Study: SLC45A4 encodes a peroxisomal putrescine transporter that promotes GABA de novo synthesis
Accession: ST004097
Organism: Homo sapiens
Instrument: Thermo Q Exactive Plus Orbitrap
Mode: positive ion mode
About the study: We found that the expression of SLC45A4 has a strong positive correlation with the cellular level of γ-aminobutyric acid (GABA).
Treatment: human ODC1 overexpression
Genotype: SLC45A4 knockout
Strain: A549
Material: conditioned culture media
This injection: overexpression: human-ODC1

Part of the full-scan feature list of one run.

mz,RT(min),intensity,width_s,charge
224.980,1.52,5.1e4,21,-
595.914,1.52,4.5e4,5,-
182.139,1.52,4.3e4,19,-
202.144,1.52,3.8e4,9,-
577.872,1.52,3.7e4,3,-
280.954,1.52,7.6e4,21,-
253.128,1.52,6.5e4,18,-
723.513,1.52,5.2e4,15,-
591.346,1.52,4.5e4,6,-
209.139,1.52,4.1e4,14,-
121.040,1.53,4.4e4,21,-
119.086,1.53,4.0e4,28,-
124.097,1.53,3.8e4,3,-
157.170,1.54,1.1e5,25,-
116.071,1.54,5.8e4,31,-
291.972,1.54,5.1e4,14,-
200.237,1.54,4.1e4,3,-
652.412,1.54,3.9e4,7,-
227.991,1.54,5.6e4,34,-
138.055,1.54,5.0e4,26,-
692.406,1.54,4.3e4,5,-
89.054,1.55,6.1e4,39,-
516.302,1.55,6.0e4,17,-
115.062,1.55,5.2e4,28,-
96.056,1.55,4.4e4,31,-
282.118,1.55,4.0e4,29,-
341.252,1.55,3.9e4,29,-
75.100,1.55,5.7e4,28,-
169.127,1.56,5.6e4,30,-
155.118,1.56,4.0e4,13,-
213.153,1.56,3.7e4,6,-
402.234,1.57,8.7e4,19,-
126.066,1.60,3.9e4,7,-
210.097,1.60,3.8e4,3,-
335.181,1.60,5.4e4,45,-
121.065,1.61,3.8e4,21,-
141.066,1.61,4.1e4,25,-
111.017,1.62,3.9e4,9,-
103.132,1.63,4.2e4,23,-
268.176,1.63,3.9e4,9,-
168.102,1.63,3.8e4,6,-
200.237,1.64,3.8e4,5,-
612.940,1.64,1.3e5,7,1
550.915,1.64,1.2e5,5,-
586.963,1.64,1.2e5,14,-
573.912,1.64,1.1e5,6,1
617.887,1.64,6.5e4,5,-
181.015,1.64,6.4e4,18,-
205.143,1.64,5.3e4,31,-
587.928,1.64,5.0e4,8,-
586.932,1.64,4.9e4,4,-
567.942,1.65,1.4e5,13,-
540.890,1.65,1.1e5,7,-
478.860,1.65,1.1e5,9,-
593.938,1.65,8.2e4,4,-
668.822,1.65,7.2e4,13,-
141.114,1.65,6.6e4,34,-
591.887,1.65,6.5e4,13,-
556.886,1.65,6.5e4,3,-
512.895,1.65,6.4e4,13,-
600.922,1.65,6.0e4,5,-
577.872,1.65,5.9e4,8,-
509.884,1.65,5.5e4,8,-
583.932,1.65,5.4e4,12,-
495.868,1.65,4.8e4,7,-
203.934,1.65,3.7e4,8,-
202.144,1.66,3.8e4,21,-
162.907,1.67,8.7e4,29,-
74.061,1.67,7.6e4,41,-
254.005,1.80,1.5e5,19,-
182.978,1.80,1.5e5,19,-
261.110,1.80,1.6e5,94,-
269.016,1.81,1.2e5,19,-
366.140,1.83,4.4e4,21,-
264.061,1.83,1.1e5,21,-
163.983,1.85,4.0e4,17,-
249.050,1.86,1.7e5,89,-
301.056,1.87,5.7e4,20,-
247.034,1.88,1.2e5,19,-
310.222,1.88,6.1e4,50,-
406.280,1.89,1.2e5,15,-
270.073,1.89,4.9e4,15,-
226.055,1.89,4.0e4,11,-
207.149,1.89,3.9e4,8,-
365.136,1.90,1.7e5,91,-
368.425,1.90,9.0e4,10,-
157.050,1.90,8.8e4,95,-
299.110,1.91,1.1e5,90,-
194.154,1.91,9.9e4,18,-
304.300,1.91,6.9e4,8,-
164.079,1.91,6.4e4,95,-
289.293,1.91,5.8e4,20,-
264.144,1.91,5.7e4,12,-
210.041,1.91,5.7e4,13,-
252.189,1.91,5.4e4,36,-
295.158,1.91,4.5e4,16,-
237.169,1.91,4.4e4,13,-
278.212,1.91,4.1e4,13,-
537.879,1.91,1.1e5,3,-
203.092,1.91,7.6e4,21,-
552.911,1.91,5.0e4,2,-
324.275,1.91,4.2e4,21,-
129.018,1.92,6.2e4,92,-
185.081,1.93,8.0e4,42,-
252.181,1.93,4.2e4,11,-
164.107,1.93,3.9e4,8,-
281.171,1.93,1.3e5,14,-
237.144,1.93,9.9e4,14,-
238.180,1.93,7.1e4,20,-
278.132,1.93,6.9e4,23,-
242.284,1.93,6.6e4,10,-
267.172,1.93,4.8e4,17,-
482.405,1.93,4.6e4,21,-
123.081,1.93,4.6e4,18,-
224.149,1.93,4.0e4,23,-
393.298,1.93,3.9e4,20,-
279.074,1.94,9.3e4,15,-
232.023,1.94,8.3e4,19,-
326.254,1.94,8.1e4,23,-
259.105,1.94,8.1e4,18,-
287.100,1.94,7.4e4,20,-
206.067,1.94,7.3e4,24,-
101.060,1.94,6.3e4,29,-
224.186,1.94,6.0e4,86,-
82.053,1.94,5.9e4,228,-
192.138,1.94,5.1e4,23,-
168.138,1.94,4.9e4,12,-
284.186,1.94,4.8e4,19,-
386.074,1.94,4.3e4,7,-
123.117,1.94,3.8e4,15,-
296.100,1.94,1.6e5,16,-
131.118,1.94,1.2e5,20,-
402.117,1.94,8.9e4,19,-
166.098,1.94,8.6e4,15,-
438.379,1.94,6.0e4,32,-
220.118,1.94,5.9e4,13,-
293.196,1.94,5.7e4,15,-
350.327,1.94,5.5e4,38,-
394.353,1.94,5.1e4,20,-
191.128,1.94,4.7e4,11,-
207.124,1.94,4.4e4,20,-
291.253,1.94,4.4e4,22,-
161.046,1.94,3.9e4,10,-
385.090,1.95,1.9e5,15,1
259.154,1.95,1.5e5,69,-
284.331,1.95,1.3e5,7,-
304.285,1.95,1.2e5,8,-
309.227,1.95,9.5e4,22,-
243.064,1.95,8.2e4,10,-
392.264,1.95,7.5e4,12,-
199.073,1.95,5.5e4,14,-
115.076,1.95,5.5e4,14,-
488.395,1.95,4.8e4,27,-
249.073,1.95,4.6e4,37,-
399.178,1.95,4.5e4,27,-
326.217,1.95,4.4e4,14,-
396.128,1.95,4.4e4,4,-
237.159,1.95,4.2e4,7,-
316.321,1.95,4.0e4,17,-
103.087,1.96,1.4e5,9,-
230.140,1.96,1.0e5,8,-
246.243,1.96,8.5e4,6,-
179.128,1.96,5.8e4,9,-
270.279,1.96,5.5e4,22,-
210.185,1.96,4.8e4,17,-
181.134,1.96,4.7e4,24,-
97.065,1.96,3.8e4,11,-
381.118,1.96,3.7e4,3,-
160.062,1.96,1.6e5,7,-
148.097,1.96,1.6e5,6,-
214.253,1.96,1.1e5,6,-
117.091,1.96,7.5e4,17,-
178.986,1.96,7.1e4,7,-
207.018,1.97,1.0e5,7,-
198.149,1.97,5.3e4,8,-
209.129,1.97,5.0e4,10,-
175.108,1.97,5.0e4,4,-
167.107,1.97,4.1e4,15,-
290.269,1.97,1.4e5,4,-
237.196,1.97,1.3e5,15,-
195.113,1.97,1.3e5,13,-
325.197,1.97,9.7e4,15,-
192.123,1.97,9.6e4,6,-
355.233,1.97,9.0e4,4,-
369.223,1.97,8.8e4,11,-
194.997,1.97,8.2e4,6,-
221.078,1.97,7.9e4,7,-
675.942,1.97,7.6e4,6,-
327.141,1.97,6.8e4,5,-
214.984,1.97,6.8e4,6,-
172.097,1.97,5.9e4,8,-
403.101,1.97,5.6e4,15,-
322.186,1.97,5.3e4,7,-
302.090,1.97,4.3e4,5,-
186.185,1.97,4.0e4,5,-
219.174,1.98,1.4e5,4,-
182.118,1.98,1.2e5,11,-
226.034,1.98,1.2e5,6,-
226.129,1.98,1.1e5,5,-
294.206,1.98,1.1e5,14,-
636.417,1.98,1.0e5,4,-
760.585,1.98,8.8e4,5,-
223.154,1.98,8.5e4,9,-
168.102,1.98,8.2e4,14,-
308.185,1.98,7.8e4,4,-
299.149,1.98,7.0e4,4,-
253.128,1.98,6.8e4,6,-
198.185,1.98,6.7e4,16,-
413.250,1.98,6.6e4,8,-
167.118,1.98,6.0e4,9,-
153.102,1.98,5.5e4,12,-
289.162,1.98,4.7e4,5,-
252.207,1.98,4.7e4,2,-
241.116,1.98,4.6e4,6,-
120.056,1.98,4.4e4,33,-
343.296,1.98,4.3e4,1,-
172.170,1.98,4.1e4,4,-
504.338,1.99,1.4e5,4,-
763.492,1.99,1.2e5,3,2
522.356,1.99,1.0e5,4,-
191.092,1.99,9.7e4,4,-
415.278,1.99,8.9e4,5,-
144.175,1.99,8.0e4,5,-
176.071,1.99,6.6e4,4,-
445.288,1.99,6.3e4,2,-
272.295,1.99,5.5e4,3,-
226.165,1.99,5.2e4,36,-
245.136,1.99,5.1e4,3,-
503.330,1.99,5.0e4,4,-
253.191,1.99,5.0e4,15,-
146.060,1.99,5.0e4,3,-
241.095,1.99,4.2e4,13,-
138.091,1.99,1.9e5,7,-
719.466,1.99,1.3e5,4,2
157.170,1.99,1.1e5,8,-
207.144,1.99,1.1e5,4,-
155.118,1.99,1.0e5,6,-
736.432,1.99,9.8e4,4,-
459.304,1.99,9.6e4,4,-
326.196,1.99,8.3e4,4,-
174.149,1.99,7.9e4,5,-
724.469,1.99,5.7e4,4,-
490.286,1.99,5.6e4,3,-
141.102,1.99,5.6e4,12,-
282.206,1.99,5.6e4,3,-
88.040,1.99,4.9e4,10,-
184.133,1.99,4.8e4,12,-
138.066,1.99,4.7e4,216,-
251.066,1.99,4.7e4,2,-
185.129,1.99,4.5e4,11,-
210.113,1.99,4.4e4,2,-
236.164,1.99,4.0e4,4,-
251.176,1.99,4.0e4,6,-
351.213,2.00,1.9e5,4,-
692.406,2.00,1.9e5,4,1
270.155,2.00,1.9e5,4,-
335.106,2.00,1.8e5,4,-
443.233,2.00,1.8e5,4,1
209.103,2.00,1.7e5,6,-
160.043,2.00,1.7e5,4,-
200.201,2.00,1.7e5,4,-
358.207,2.00,1.7e5,5,-
158.190,2.00,1.4e5,4,-
460.312,2.00,1.4e5,4,-
696.438,2.00,1.4e5,4,-
272.258,2.00,1.4e5,4,-
548.364,2.00,1.3e5,4,-
592.391,2.00,1.3e5,4,-
402.234,2.00,1.3e5,4,-
182.081,2.00,1.2e5,4,-
697.454,2.00,1.2e5,4,2
675.440,2.00,1.2e5,4,-
328.212,2.00,1.2e5,5,-
416.286,2.00,1.2e5,4,-
150.055,2.00,1.1e5,5,-
395.239,2.00,1.0e5,4,-
305.157,2.00,9.7e4,4,-
349.122,2.00,9.5e4,4,-
296.171,2.00,9.5e4,5,-
446.260,2.00,9.4e4,4,-
275.110,2.00,9.0e4,14,-
267.180,2.00,8.7e4,5,-
172.058,2.00,8.6e4,11,-
200.237,2.00,8.3e4,5,-
481.317,2.00,7.3e4,4,-
235.118,2.00,7.2e4,9,-
155.154,2.00,7.2e4,6,-
227.175,2.00,7.1e4,4,-
301.285,2.00,6.9e4,4,-
465.286,2.00,6.8e4,4,-
807.519,2.00,6.6e4,4,-
829.532,2.00,6.5e4,3,-
139.087,2.00,6.1e4,25,-
439.265,2.00,6.1e4,3,-
209.138,2.00,6.0e4,11,-
240.181,2.00,6.0e4,15,-
263.121,2.00,5.7e4,2,-
340.197,2.00,5.6e4,6,-
182.190,2.00,5.5e4,3,-
179.118,2.00,5.5e4,27,-
156.113,2.00,5.1e4,3,-
316.176,2.00,4.8e4,2,-
135.067,2.00,4.7e4,3,-
421.260,2.00,1.6e5,4,2
297.217,2.00,1.6e5,5,-
428.249,2.00,1.4e5,4,-
377.233,2.00,1.4e5,4,2
443.272,2.00,1.2e5,4,-
703.575,2.00,1.2e5,4,1
437.291,2.00,1.1e5,3,2
741.479,2.00,1.1e5,5,2
357.236,2.00,1.1e5,4,-
201.196,2.00,1.0e5,4,-
126.066,2.00,1.0e5,5,-
401.262,2.00,9.5e4,4,-
393.265,2.00,9.3e4,4,-
321.131,2.00,9.3e4,4,-
680.443,2.00,9.0e4,4,-
785.505,2.00,8.1e4,4,2
423.275,2.00,7.2e4,4,-
653.423,2.00,7.2e4,5,2
780.459,2.00,7.0e4,5,-
357.087,2.00,6.5e4,4,-
332.183,2.00,5.8e4,4,-
325.121,2.00,5.6e4,2,-
84.056,2.00,5.5e4,9,-
355.220,2.00,5.5e4,3,-
231.207,2.00,4.7e4,2,-
126.092,2.00,4.5e4,12,-
211.181,2.00,4.4e4,4,-
230.079,2.01,1.9e5,7,-
327.201,2.01,8.6e4,5,-
201.976,2.01,7.9e4,24,-
384.223,2.01,7.8e4,4,-
631.414,2.01,6.4e4,4,-
740.464,2.01,6.2e4,6,-
156.102,2.01,4.7e4,12,-
225.030,2.01,9.6e4,7,-
368.254,2.01,6.4e4,3,-
347.083,2.01,5.9e4,4,-
177.112,2.01,5.6e4,36,-
173.129,2.01,4.2e4,54,-
231.084,2.02,1.4e5,19,-
133.086,2.02,1.3e5,289,-
184.003,2.02,1.1e5,7,-
332.112,2.02,1.1e5,4,-
517.305,2.02,5.8e4,4,-
192.945,2.02,3.9e4,3,-
187.058,2.02,3.7e4,6,-
353.091,2.03,5.0e4,3,-
267.144,2.03,3.9e4,9,-
226.180,2.03,1.7e5,14,-
163.100,2.03,6.4e4,11,-
614.939,2.04,1.4e5,3,-
535.883,2.04,1.3e5,3,-
244.191,2.04,1.2e5,8,-
619.882,2.04,5.0e4,2,-
597.912,2.04,1.7e5,3,-
576.910,2.04,9.3e4,3,-
214.988,2.05,9.6e4,3,-
325.103,2.06,9.1e4,5,-
159.970,2.06,5.6e4,67,-
266.174,2.06,4.3e4,7,-
182.139,2.06,3.9e4,64,-
399.178,2.07,4.2e4,63,-
210.019,2.07,3.9e4,61,-
203.223,2.07,5.9e4,61,-
253.044,2.08,7.5e4,65,-
185.021,2.08,5.8e4,72,-
101.108,2.08,5.6e4,51,-
158.013,2.09,6.4e4,70,-
219.110,2.09,5.7e4,63,-
177.038,2.09,5.1e4,17,-
239.978,2.10,5.0e4,64,-
166.055,2.10,4.2e4,61,-
183.062,2.10,4.8e4,68,-
248.170,2.11,6.0e4,77,-
620.885,2.11,3.8e4,5,-
127.123,2.12,4.4e4,155,-
222.005,2.13,1.9e5,63,-
180.978,2.13,6.5e4,61,-
577.872,2.13,4.2e4,5,-
199.039,2.14,1.0e5,70,-
225.072,2.14,6.5e4,71,-
200.034,2.15,9.9e4,63,-
619.882,2.15,1.6e5,6,-
595.935,2.15,1.5e5,5,1
539.883,2.15,8.3e4,6,-
540.890,2.15,6.1e4,7,-
580.910,2.15,5.7e4,6,-
512.895,2.15,4.3e4,5,-
478.860,2.16,5.5e4,6,-
573.911,2.16,5.2e4,6,-
567.942,2.16,5.1e4,6,-
668.822,2.16,4.4e4,4,-
218.034,2.16,4.0e4,62,-
162.907,2.18,9.6e4,63,-
146.019,2.18,3.9e4,60,-
393.298,2.19,4.4e4,64,-
115.123,2.20,9.6e4,19,-
